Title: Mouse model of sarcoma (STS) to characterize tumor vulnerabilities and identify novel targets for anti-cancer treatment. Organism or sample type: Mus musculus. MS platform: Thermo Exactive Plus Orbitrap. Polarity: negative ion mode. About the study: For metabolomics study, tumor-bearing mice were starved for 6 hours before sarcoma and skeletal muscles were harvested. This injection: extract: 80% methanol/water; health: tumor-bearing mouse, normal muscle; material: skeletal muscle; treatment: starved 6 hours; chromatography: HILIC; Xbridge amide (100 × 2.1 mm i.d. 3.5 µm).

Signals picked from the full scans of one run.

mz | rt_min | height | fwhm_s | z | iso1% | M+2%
604.495 | 6.84 | 9.9e3 | 13 | - | - | -
380.257 | 6.84 | 9.5e3 | 14 | - | - | -
221.004 | 6.84 | 8.0e3 | 6 | - | - | -
282.085 | 6.86 | 1.5e5 | 9 | 1 | 12 | -
778.925 | 6.86 | 8.6e4 | 5 | 2 | 76 | -
808.936 | 6.86 | 4.2e4 | 5 | 2 | 72 | -
357.090 | 6.86 | 3.0e4 | 18 | - | - | -
304.229 | 6.86 | 2.9e4 | 42 | - | - | -
337.016 | 6.86 | 9.1e3 | 8 | - | - | -
335.080 | 6.86 | 9.0e3 | 10 | - | - | -
174.017 | 6.88 | 3.4e5 | 13 | - | - | -
173.009 | 6.88 | 8.9e4 | 29 | 1 | 8 | 11
131.084 | 6.88 | 8.9e4 | 15 | - | - | -
161.046 | 6.88 | 7.2e4 | 16 | - | - | -
208.986 | 6.88 | 5.9e4 | 21 | - | - | -
514.673 | 6.88 | 5.5e4 | 7 | 2 | 41 | -
373.039 | 6.88 | 4.8e4 | 7 | - | - | -
226.012 | 6.88 | 4.6e4 | 21 | - | - | -
254.015 | 6.88 | 4.5e4 | 21 | - | - | -
123.902 | 6.88 | 3.2e4 | 72 | - | - | -
190.036 | 6.88 | 2.6e4 | 12 | - | - | -
215.010 | 6.88 | 2.5e4 | 41 | - | - | -
328.102 | 6.88 | 2.2e4 | 10 | - | - | -
210.983 | 6.88 | 2.1e4 | 21 | - | - | -
221.067 | 6.88 | 1.7e4 | 8 | - | - | -
232.983 | 6.88 | 1.6e4 | 8 | - | - | -
228.009 | 6.88 | 1.6e4 | 20 | - | - | -
236.005 | 6.88 | 1.6e4 | 16 | - | - | -
257.016 | 6.88 | 1.6e4 | 7 | - | - | -
300.182 | 6.88 | 1.4e4 | 5 | - | - | -
127.004 | 6.88 | 1.3e4 | 18 | - | - | -
124.988 | 6.88 | 1.3e4 | 13 | - | - | -
192.103 | 6.88 | 1.2e4 | 32 | - | - | -
203.067 | 6.88 | 1.1e4 | 20 | - | - | -
333.014 | 6.88 | 1.1e4 | 5 | - | - | -
122.025 | 6.88 | 9.6e3 | 29 | - | - | -
142.999 | 6.91 | 2.7e5 | 21 | 1 | 6 | -
351.057 | 6.91 | 5.2e4 | 7 | - | - | -
501.665 | 6.91 | 4.0e4 | 8 | 2 | 41 | -
113.025 | 6.91 | 3.6e4 | 27 | - | - | -
513.665 | 6.91 | 3.4e4 | 7 | - | - | -
642.381 | 6.91 | 3.3e4 | 4 | 2 | 81 | -
130.071 | 6.91 | 2.6e4 | 22 | - | - | -
158.127 | 6.91 | 1.9e4 | 184 | - | - | -
372.031 | 6.91 | 1.9e4 | 5 | - | - | -
523.351 | 6.91 | 1.7e4 | 5 | - | - | -
788.934 | 6.91 | 1.6e4 | 11 | - | - | -
360.072 | 6.91 | 1.3e4 | 5 | - | - | -
225.098 | 6.91 | 1.2e4 | 12 | - | - | -
134.865 | 6.91 | 1.1e4 | 26 | - | - | -
311.062 | 6.91 | 1.0e4 | 9 | - | - | -
274.950 | 6.91 | 9.6e3 | 5 | - | - | -
821.575 | 6.91 | 9.1e3 | 23 | - | - | -
200.174 | 6.91 | 9.0e3 | 113 | - | - | -
133.050 | 6.91 | 8.9e3 | 17 | - | - | -
842.984 | 6.91 | 8.5e3 | 9 | - | - | -
260.002 | 6.91 | 8.1e3 | 7 | - | - | -
244.130 | 6.91 | 7.9e3 | 8 | - | - | -
187.072 | 6.93 | 3.6e4 | 8 | - | - | -
786.923 | 6.93 | 3.3e4 | 8 | 2 | 102 | -
500.658 | 6.93 | 2.1e4 | 7 | - | - | -
432.181 | 6.93 | 1.5e4 | 7 | - | - | -
306.077 | 6.93 | 1.1e4 | 22 | - | - | -
193.100 | 6.93 | 9.7e3 | 30 | - | - | -
128.072 | 6.95 | 8.5e4 | 15 | - | - | -
117.056 | 6.95 | 3.7e4 | 12 | - | - | -
620.367 | 6.95 | 1.7e4 | 5 | - | - | -
487.650 | 6.95 | 1.4e4 | 7 | - | - | -
220.179 | 6.95 | 1.4e4 | 29 | - | - | -
499.650 | 6.95 | 1.2e4 | 9 | - | - | -
220.083 | 6.95 | 1.0e4 | 19 | - | - | -
204.055 | 6.95 | 8.8e3 | 12 | - | - | -
113.036 | 6.95 | 8.3e3 | 17 | - | - | -
147.066 | 6.97 | 6.6e4 | 12 | - | - | -
166.080 | 6.97 | 4.9e4 | 12 | - | - | -
256.236 | 6.97 | 4.5e4 | 89 | - | - | -
272.099 | 6.97 | 4.2e4 | 23 | 1 | 19 | -
131.071 | 6.97 | 3.4e4 | 8 | - | - | -
812.973 | 6.97 | 2.7e4 | 5 | 2 | 56 | -
130.105 | 6.97 | 2.5e4 | 8 | - | - | -
795.928 | 6.97 | 2.3e4 | 5 | - | - | -
246.066 | 6.97 | 2.3e4 | 11 | - | - | -
811.966 | 6.97 | 2.2e4 | 5 | - | - | -
130.099 | 6.97 | 1.8e4 | 22 | - | - | -
296.172 | 6.97 | 1.5e4 | 8 | - | - | -
334.187 | 6.97 | 1.5e4 | 5 | - | - | -
187.060 | 6.97 | 1.3e4 | 17 | - | - | -
107.036 | 6.97 | 8.7e3 | 11 | - | - | -
314.065 | 6.99 | 2.5e5 | 14 | 1 | 11 | 32
288.077 | 6.99 | 1.1e5 | 22 | 1 | 11 | -
256.059 | 6.99 | 5.9e4 | 8 | - | - | -
225.055 | 6.99 | 5.0e4 | 7 | - | - | -
126.905 | 6.99 | 5.0e4 | 84 | - | - | -
201.054 | 6.99 | 4.1e4 | 8 | - | - | -
903.469 | 6.99 | 4.0e4 | 4 | 2 | 75 | -
149.045 | 6.99 | 2.6e4 | 31 | - | - | -
788.432 | 6.99 | 2.5e4 | 11 | - | - | -
277.120 | 6.99 | 2.1e4 | 17 | - | - | -
258.057 | 6.99 | 2.0e4 | 9 | - | - | -
203.051 | 6.99 | 1.6e4 | 8 | - | - | -
224.068 | 6.99 | 1.3e4 | 27 | - | - | -
350.110 | 6.99 | 1.2e4 | 34 | - | - | -
230.088 | 6.99 | 1.1e4 | 18 | - | - | -
173.104 | 6.99 | 9.4e3 | 16 | - | - | -
309.100 | 6.99 | 8.6e3 | 8 | - | - | -
252.083 | 6.99 | 8.5e3 | 21 | - | - | -
196.994 | 6.99 | 8.4e3 | 13 | - | - | -
281.115 | 6.99 | 7.9e3 | 5 | - | - | -
182.049 | 7.02 | 2.2e5 | 9 | 1 | 6 | 3
757.920 | 7.02 | 1.7e5 | 7 | 2 | 72 | -
130.093 | 7.02 | 1.2e5 | 11 | - | - | -
341.084 | 7.02 | 5.9e4 | 14 | 1 | 15 | -
244.094 | 7.02 | 2.9e4 | 8 | 1 | 21 | -
172.958 | 7.02 | 2.1e4 | 98 | - | - | -
158.082 | 7.02 | 2.0e4 | 38 | - | - | -
353.194 | 7.02 | 1.5e4 | 8 | - | - | -
282.120 | 7.02 | 1.1e4 | 7 | - | - | -
188.939 | 7.02 | 7.9e3 | 7 | - | - | -
285.094 | 7.04 | 1.4e5 | 9 | 1 | 9 | -
773.935 | 7.04 | 3.1e4 | 5 | - | - | -
396.169 | 7.04 | 1.8e4 | 7 | - | - | -
163.061 | 7.04 | 1.7e4 | 11 | - | - | -
820.970 | 7.04 | 1.5e4 | 7 | - | - | -
159.066 | 7.04 | 1.4e4 | 16 | - | - | -
173.057 | 7.04 | 1.2e4 | 30 | - | - | -
819.964 | 7.04 | 1.2e4 | 8 | 2 | 63 | -
146.082 | 7.04 | 1.1e4 | 12 | - | - | -
205.065 | 7.04 | 8.4e3 | 5 | - | - | -
743.921 | 7.06 | 7.1e4 | 7 | 2 | 78 | -
713.911 | 7.06 | 4.0e4 | 8 | 2 | 90 | -
227.079 | 7.06 | 3.7e4 | 8 | - | - | -
114.056 | 7.06 | 3.3e4 | 54 | - | - | -
911.465 | 7.06 | 3.2e4 | 7 | 2 | 95 | -
219.077 | 7.06 | 2.8e4 | 9 | - | - | -
453.190 | 7.06 | 1.8e4 | 7 | - | - | -
241.094 | 7.06 | 1.5e4 | 7 | - | - | -
301.121 | 7.06 | 1.4e4 | 7 | - | - | -
138.056 | 7.06 | 1.2e4 | 9 | - | - | -
223.020 | 7.06 | 1.0e4 | 24 | - | - | -
353.126 | 7.06 | 9.1e3 | 9 | - | - | -
126.031 | 7.06 | 8.3e3 | 15 | - | - | -
168.034 | 7.08 | 1.1e5 | 9 | - | - | -
765.918 | 7.08 | 1.0e5 | 8 | 2 | 85 | -
220.996 | 7.08 | 5.7e4 | 23 | - | - | -
358.136 | 7.08 | 3.8e4 | 8 | - | - | -
194.068 | 7.08 | 3.4e4 | 11 | - | - | -
586.097 | 7.08 | 2.4e4 | 15 | - | - | -
296.099 | 7.08 | 1.7e4 | 7 | - | - | -
216.994 | 7.08 | 1.7e4 | 13 | - | - | -
173.093 | 7.08 | 1.3e4 | 7 | - | - | -
304.061 | 7.08 | 1.3e4 | 14 | - | - | -
156.067 | 7.08 | 1.3e4 | 20 | - | - | -
144.067 | 7.08 | 1.3e4 | 27 | - | - | -
171.006 | 7.08 | 1.3e4 | 26 | - | - | -
100.041 | 7.08 | 1.2e4 | 8 | - | - | -
357.110 | 7.08 | 1.2e4 | 7 | - | - | -
238.095 | 7.08 | 1.1e4 | 9 | - | - | -
859.461 | 7.08 | 1.0e4 | 5 | - | - | -
158.989 | 7.08 | 9.1e3 | 33 | - | - | -
317.066 | 7.08 | 8.5e3 | 12 | - | - | -
371.150 | 7.11 | 2.6e5 | 7 | 1 | 15 | -
278.088 | 7.11 | 2.1e5 | 13 | 1 | 11 | -
328.108 | 7.11 | 1.5e5 | 7 | 1 | 13 | -
230.047 | 7.11 | 1.4e5 | 9 | 1 | 7 | -
176.093 | 7.11 | 1.2e5 | 8 | - | - | -
187.109 | 7.11 | 1.0e5 | 10 | 1 | 8 | -
232.975 | 7.11 | 6.6e4 | 16 | - | - | -
306.033 | 7.11 | 5.7e4 | 8 | - | - | -
236.992 | 7.11 | 5.1e4 | 21 | - | - | -
188.036 | 7.11 | 3.8e4 | 8 | - | - | -
290.056 | 7.11 | 3.5e4 | 8 | - | - | -
203.104 | 7.11 | 3.5e4 | 12 | - | - | -
319.077 | 7.11 | 3.4e4 | 5 | - | - | -
125.001 | 7.11 | 3.2e4 | 13 | - | - | -
140.035 | 7.11 | 3.1e4 | 16 | - | - | -
410.148 | 7.11 | 2.8e4 | 9 | - | - | -
102.056 | 7.11 | 2.0e4 | 8 | - | - | -
235.076 | 7.11 | 1.9e4 | 8 | - | - | -
126.056 | 7.11 | 1.7e4 | 13 | - | - | -
206.002 | 7.11 | 1.7e4 | 7 | - | - | -
143.035 | 7.11 | 1.7e4 | 9 | - | - | -
253.119 | 7.11 | 1.6e4 | 7 | - | - | -
217.013 | 7.11 | 1.5e4 | 17 | - | - | -
196.073 | 7.11 | 1.5e4 | 8 | - | - | -
167.015 | 7.11 | 1.5e4 | 9 | - | - | -
114.020 | 7.11 | 1.5e4 | 14 | - | - | -
427.140 | 7.11 | 1.1e4 | 5 | - | - | -
256.996 | 7.11 | 9.3e3 | 16 | - | - | -
237.993 | 7.11 | 9.0e3 | 12 | - | - | -
149.041 | 7.11 | 8.9e3 | 5 | - | - | -
340.071 | 7.11 | 8.5e3 | 5 | - | - | -
146.046 | 7.11 | 8.1e3 | 12 | - | - | -
409.152 | 7.11 | 8.0e3 | 7 | - | - | -
163.025 | 7.11 | 7.7e3 | 19 | - | - | -
179.056 | 7.13 | 2.3e5 | 10 | 1 | 6 | -
215.033 | 7.13 | 1.3e5 | 12 | 1 | 7 | 33
156.991 | 7.13 | 1.0e5 | 30 | - | - | -
159.015 | 7.13 | 9.8e4 | 18 | 1 | 10 | 12
227.140 | 7.13 | 5.2e4 | 34 | - | - | -
211.039 | 7.13 | 3.0e4 | 16 | - | - | -
